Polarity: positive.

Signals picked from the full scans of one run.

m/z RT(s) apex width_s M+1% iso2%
1078.503 48 1.1e2 3 - -
1030.504 48 1.1e2 3 - -
458.761 48 1.9e3 2 - -
544.722 48 1.5e3 3 - -
292.842 48 1.3e3 3 - -
460.762 48 9.2e2 2 - -
208.882 48 6.1e2 3 - -
626.688 48 5.0e2 2 - -
710.651 48 4.4e2 2 - -
526.752 48 4.0e2 2 - -
546.726 48 3.8e2 2 - -
124.922 48 3.3e2 3 - -
712.650 48 3.1e2 2 - -
442.790 48 2.5e2 2 - -
964.526 48 2.5e2 2 - -
294.842 48 1.9e2 3 - -
700.629 48 1.7e2 2 - -
862.588 48 1.3e2 3 - -
1298.379 48 1.3e2 2 - -
1214.410 48 1.2e2 4 - -
1124.452 48 1.1e2 3 - -
628.691 49 2.6e2 6 - -
222.984 49 7.2e2 2 - -
208.970 49 5.3e2 3 - -
296.063 49 1.9e2 2 - -
222.026 49 1.6e2 3 - -
240.861 50 1.5e3 4 - -
947.521 50 7.2e2 3 - -
1048.476 50 5.0e2 3 - -
343.810 50 4.3e2 4 - -
242.860 50 3.8e2 4 - -
1252.379 50 2.7e2 3 - -
931.550 50 2.1e2 5 - -
830.598 50 2.1e2 5 - -
1052.474 50 2.0e2 6 - -
808.604 50 1.8e2 3 - -
1254.373 50 1.6e2 4 - -
1454.289 50 1.6e2 4 - -
832.585 50 1.4e2 5 - -
1034.502 50 1.4e2 5 - -
1010.524 50 1.3e2 4 - -
1135.460 50 1.2e2 5 - -
1234.418 50 1.2e2 5 - -
630.690 50 1.1e2 6 - -
644.665 50 1.8e3 4 - -
745.617 50 1.3e3 4 - -
442.761 50 1.2e3 4 - -
646.663 50 1.0e3 4 - -
846.569 50 9.4e2 5 - -
747.617 50 7.8e2 4 - -
848.569 50 6.8e2 5 - -
545.712 50 6.3e2 4 - -
949.519 50 5.3e2 3 - -
444.761 50 4.6e2 4 - -
749.615 50 2.1e2 4 - -
729.644 50 2.1e2 4 - -
1032.512 50 1.1e2 7 - -
104.100 51 8.9e2 12 - -
341.813 51 8.2e2 5 - -
104.354 51 1.8e2 3 - -
105.109 51 1.6e2 7 - -
951.531 51 1.3e2 5 - -
120.065 51 1.1e2 11 - -
148.058 51 4.2e2 11 - -
219.023 51 1.5e2 6 - -
515.693 52 2.2e2 5 - -
414.741 52 1.2e2 5 - -
455.110 52 1.2e2 3 - -
383.071 55 5.4e2 5 - -
482.024 55 3.0e2 3 19 -
265.012 55 1.2e2 5 - -
499.947 55 6.0e2 4 17 30
614.912 55 4.0e2 3 - -
543.123 55 3.2e2 7 22 17
616.911 55 1.6e2 3 - -
497.989 55 1.6e2 2 - -
513.957 56 2.8e3 5 20 37
988.966 56 2.5e2 6 - -
517.958 56 1.7e2 5 - -
990.964 56 1.5e2 6 - -
527.975 56 1.1e2 3 - -
346.042 56 2.2e2 3 - -
783.091 56 2.1e2 5 38 -
277.027 57 4.6e2 4 12 14
308.084 57 8.6e2 6 17 8
118.085 57 1.8e2 3 - -
745.135 58 1.8e2 4 27 -
233.999 58 1.3e2 5 - -
571.093 58 1.2e2 6 - -
497.981 58 1.1e2 6 - -
396.044 59 2.1e3 6 - -
476.003 59 1.3e3 6 18 27
358.092 59 1.1e3 4 21 16
196.041 59 1.0e3 6 12 13
968.973 59 7.0e2 4 36 80
398.046 59 5.7e2 6 17 8
585.103 59 5.7e2 3 26 24
397.052 59 4.5e2 7 - -
836.087 59 3.3e2 4 42 68
954.962 59 2.7e2 4 32 60
951.005 59 2.6e2 4 35 -
913.051 59 2.4e2 3 - -
935.019 59 2.0e2 4 46 91
116.069 59 2.0e2 8 - -
833.091 59 1.9e2 4 - -
834.085 59 1.8e2 5 61 -
952.988 59 1.8e2 6 39 -
818.113 59 1.7e2 4 50 -
557.110 59 1.5e2 4 - -
490.168 59 1.5e2 6 - -
505.148 59 1.4e2 3 - -
584.123 59 1.3e2 4 - -
460.017 59 1.2e2 5 25 -
438.051 59 1.2e2 2 - -
915.049 59 1.1e2 4 - -
972.966 59 2.2e2 3 41 53
146.061 59 2.0e2 5 - -
966.973 59 1.9e2 4 44 -
244.089 59 1.9e2 6 20 -
931.014 59 1.8e2 4 37 -
491.970 60 1.4e2 9 - -
493.970 60 3.3e2 7 - -
495.965 61 1.7e2 8 - -
462.016 61 1.2e2 3 - -
230.987 62 1.2e2 16 - -
322.966 70 1.3e2 7 - -
324.966 70 4.8e2 5 - -
231.972 70 2.8e2 10 15 55
236.951 70 1.8e2 9 - -
229.966 70 1.4e2 11 - -
326.962 71 2.3e2 3 17 -
396.986 71 1.7e2 10 - -
366.974 72 1.1e2 9 23 55
177.039 75 2.7e2 5 11 -
141.958 76 2.5e2 30 - -
479.953 78 4.2e2 3 - -
118.084 78 3.3e2 3 - -
481.950 78 2.4e2 3 - -
356.149 78 1.2e2 3 - -
277.028 79 2.2e2 10 - -
718.024 79 1.3e2 3 - -
186.977 81 1.3e2 26 - -
145.953 82 2.1e2 24 - -
309.089 86 5.1e2 8 - -
143.958 86 4.0e2 133 - -
340.078 86 1.2e2 9 - -
179.046 87 2.2e2 8 - -
308.079 87 2.1e3 10 - -
310.084 87 2.8e2 8 - -
140.994 87 1.4e2 105 - -
101.965 87 1.3e2 23 - -
184.983 88 2.5e2 31 13 -
291.966 89 1.2e2 12 - -
289.977 89 1.9e2 12 - -
440.977 89 1.6e2 7 - -
440.974 90 1.5e2 6 - -
685.998 92 2.1e2 9 31 61
146.062 94 2.1e2 10 - -
931.023 94 1.9e2 7 - -
493.968 95 1.4e3 8 - -
196.042 95 7.5e2 7 11 12
358.093 95 5.8e2 7 19 14
396.049 95 2.9e2 6 - -
414.014 95 2.3e2 8 21 50
931.015 95 2.1e2 5 34 71
495.966 95 7.7e2 9 21 26
968.975 95 4.8e2 5 31 79
491.969 95 4.1e2 8 22 -
639.027 95 1.7e2 6 25 53
732.040 95 1.7e2 8 32 -
972.967 95 1.6e2 4 - -
476.004 95 1.6e2 8 - -
411.005 96 3.1e2 9 36 25
178.034 96 1.5e2 10 20 -
494.971 96 3.0e2 8 - -
251.963 96 1.4e2 8 - -
169.974 100 1.1e2 9 - -
254.986 101 5.7e2 14 - -
213.961 101 5.4e2 13 10 50
326.965 101 1.5e2 12 16 -
211.962 101 1.4e2 14 - -
252.969 101 1.1e2 7 - -
256.972 102 4.1e2 13 - -
228.964 102 2.0e2 14 - -
186.969 106 1.9e2 5 - -
332.129 107 2.2e2 3 20 -
289.969 109 2.2e2 5 - -
213.972 110 2.0e2 6 - -
101.021 110 2.7e2 7 - -
215.976 111 7.0e2 7 - -
217.967 111 3.8e2 6 - -
171.988 111 3.8e2 7 9 46
182.079 111 2.3e2 6 12 -
292.977 111 2.2e2 5 - -
407.994 111 1.8e2 5 - -
307.073 111 1.5e2 5 26 -
165.053 111 1.1e2 5 - -
507.987 117 2.9e2 3 15 52
132.098 120 6.0e2 5 12 -
186.979 121 1.1e2 7 - -
140.033 122 1.2e2 4 - -
142.006 130 2.4e2 5 - -
186.967 131 1.6e2 4 - -
538.123 135 2.9e2 4 23 -
146.061 138 4.1e2 6 - -
247.985 138 1.7e2 6 12 -
226.067 140 2.7e2 4 - -
226.068 141 2.4e2 4 - -
210.073 141 1.4e2 4 - -
186.968 143 1.6e2 17 - -
113.963 144 1.2e2 94 - -
166.081 149 8.2e2 4 - -
120.078 149 5.3e2 4 15 -
167.089 149 1.5e2 3 - -
240.046 150 1.1e2 3 - -
197.042 150 3.2e2 4 12 -
521.976 151 1.2e2 3 - -
385.101 151 5.5e2 7 20 9
520.977 151 5.1e2 8 22 54
146.059 151 3.8e2 9 13 -
223.051 151 3.5e2 8 15 8
517.970 151 2.0e2 8 - -
518.978 151 1.6e2 7 - -
534.960 152 1.1e2 8 29 80
433.021 154 1.5e2 4 25 43
220.115 158 2.4e2 3 - -
158.960 158 1.8e2 86 - -
538.011 166 1.6e2 5 31 29
536.017 167 3.5e2 4 - -
192.139 167 2.7e2 3 - -
538.015 167 1.8e2 4 27 26
220.080 167 1.7e2 3 - -
188.108 167 1.7e2 4 - -
238.090 167 1.5e2 4 13 -
400.142 167 1.4e2 4 - -
186.969 170 1.5e2 12 - -
570.094 172 1.1e2 3 29 -
287.997 175 1.4e2 3 - -
246.973 175 1.1e2 3 - -
186.968 177 1.5e2 12 - -
140.992 179 1.2e2 25 - -
485.114 180 8.5e2 3 21 17
477.975 183 3.8e2 3 21 51
188.067 188 6.4e2 3 17 -
205.094 188 3.9e2 2 13 -
186.965 192 1.3e2 5 - -
445.057 192 3.8e2 4 20 46
278.028 192 3.5e2 4 - -
131.048 192 2.9e2 3 14 -
163.074 192 2.8e2 3 - -
381.086 192 2.5e2 4 - -
365.115 192 2.4e2 3 - -
280.021 192 1.6e2 4 - -
579.133 192 1.4e2 2 - -
385.039 197 1.3e2 2 - -
550.033 199 9.5e2 4 22 51
548.031 199 3.3e2 3 26 -
234.095 199 3.1e2 3 15 -
308.026 199 2.4e2 3 - -
467.064 199 1.9e2 5 - -
1043.147 199 1.4e2 2 - -
554.029 199 1.3e2 3 - -
202.120 199 9.1e2 4 18 10
415.160 199 3.4e2 2 - -
253.109 199 2.6e2 2 - -
381.136 199 2.2e2 3 - -
998.092 199 1.8e2 3 - -
467.069 199 1.8e2 4 - -
254.102 199 1.8e2 3 - -
862.218 199 1.4e2 3 - -
184.114 199 1.4e2 3 - -
310.019 199 1.1e2 3 - -
369.106 200 3.6e2 4 20 10
504.983 200 8.2e2 4 24 48
130.063 200 6.3e2 4 14 -
207.055 200 6.0e2 4 19 -
422.018 200 1.3e2 4 - -
508.978 200 1.2e2 6 - -
143.958 204 2.4e2 622 - -
184.984 204 1.7e2 45 12 -
141.959 207 1.3e2 19 14 -
757.214 210 7.3e2 3 40 13
611.159 210 2.3e2 2 29 -
449.101 210 1.5e2 3 - -
158.961 213 1.7e2 95 - -
461.054 217 2.3e2 3 24 51
458.046 217 2.1e2 3 - -
507.061 217 2.0e2 2 - -
231.026 217 1.8e2 3 23 -
703.132 217 1.5e2 2 - -
422.159 217 1.4e2 2 - -
145.954 218 1.2e2 182 12 -
741.216 221 8.8e3 3 36 12
595.159 221 3.0e3 3 32 9
433.105 221 1.8e3 3 27 -
797.139 221 5.8e2 3 39 44
769.170 221 4.3e2 3 70 -
1537.357 221 3.6e2 2 79 -
763.198 221 3.0e2 3 38 -
779.175 221 2.6e2 3 - -
843.149 221 1.9e2 3 38 61
1229.239 221 1.8e2 2 57 -
795.135 221 1.5e2 3 - -
651.080 221 3.2e2 4 31 45
530.053 221 2.7e2 4 28 42
479.987 224 2.3e2 4 23 47
207.062 226 2.3e2 3 13 -
330.026 229 7.1e2 3 18 48
141.959 230 1.1e2 32 - -
160.074 232 4.2e2 3 12 -
399.116 232 2.4e2 3 - -
536.989 232 1.7e2 3 27 56
237.067 232 1.6e2 3 - -
427.115 233 1.1e2 3 - -
186.968 233 1.2e2 3 - -
741.221 234 3.1e2 3 41 10
611.155 235 7.1e2 3 31 -
186.967 238 1.2e2 3 - -
382.138 245 3.1e2 3 20 -
186.969 246 1.2e2 3 - -
138.978 246 1.1e2 50 - -
172.094 246 4.2e2 2 11 -
1343.347 246 2.7e2 4 71 37
218.099 246 1.8e2 2 - -
164.019 249 2.0e2 3 - -
595.155 252 6.8e3 4 50 15
235.625 252 4.6e2 2 - -
235.546 252 3.4e2 2 - -
433.106 252 1.5e3 3 26 -
623.114 252 5.5e2 3 58 -
1245.240 252 4.7e2 2 54 64
697.089 252 3.6e2 3 36 50
648.074 252 2.4e2 3 45 -
489.027 252 2.2e2 4 26 49
651.081 252 1.4e2 3 - -
633.116 252 1.2e2 3 34 -
617.143 253 1.9e2 3 - -
287.053 253 1.3e2 3 - -
449.103 255 3.2e2 3 - -
625.171 257 3.1e2 2 29 10
443.297 257 1.1e2 4 - -
184.984 257 1.7e2 37 - -
741.219 258 1.8e2 3 45 -
186.969 262 1.2e2 25 - -
383.138 265 1.1e3 3 39 -
365.114 265 2.1e2 3 - -
160.043 265 1.9e2 3 - -
206.078 265 1.8e2 3 - -
233.088 265 1.5e2 3 - -
223.104 265 1.1e2 3 - -
160.074 268 2.1e2 3 - -
1210.248 272 1.3e2 3 - -
580.166 273 4.9e3 4 31 7
433.096 273 4.8e3 3 - -
434.111 273 1.8e3 3 24 4
1213.249 273 7.3e2 3 67 64
676.113 273 7.1e2 4 32 48
1067.191 273 5.1e2 3 53 50
1791.413 273 4.1e2 2 84 95
1179.315 273 3.2e2 2 55 38
571.083 273 3.1e2 5 30 48
601.150 273 3.0e2 3 32 10
681.094 273 3.0e2 4 39 48
617.125 273 2.8e2 3 27 -
287.051 273 2.5e2 4 - -
717.138 273 2.4e2 4 36 55
674.105 273 2.2e2 4 36 -
921.135 273 2.2e2 3 44 53
528.054 273 2.1e2 4 30 -
694.125 273 1.9e2 4 - -
1211.243 273 1.7e2 4 - -
918.128 273 1.5e2 3 - -
632.080 273 1.4e2 4 47 -
725.223 273 1.4e2 2 39 -
580.701 273 1.3e2 3 - -
530.054 273 8.0e2 4 28 54
571.081 273 2.9e2 5 32 51
1064.179 273 1.7e2 3 - -
138.979 279 1.2e2 41 - -
346.995 283 4.4e2 3 - -
348.990 283 2.4e2 3 21 19
355.115 285 1.7e2 4 - -
903.141 289 1.2e2 3 - -
355.012 290 1.9e2 4 - -
730.079 290 1.4e2 3 48 -
737.081 290 1.9e3 3 34 46
394.036 290 6.9e2 4 - -
1077.161 290 6.2e2 2 47 54
340.073 290 6.1e2 3 - -
208.067 290 6.0e2 4 20 -
225.072 290 5.6e2 5 13 -
438.027 290 4.7e2 4 21 49
397.004 290 3.8e2 3 - -
735.081 290 3.7e2 3 42 -
353.013 290 3.7e2 4 - -
396.032 290 3.3e2 5 - -
341.080 290 2.9e2 3 24 -
363.063 290 2.8e2 3 17 -
319.023 290 2.8e2 3 23 11
339.067 290 2.4e2 3 - -
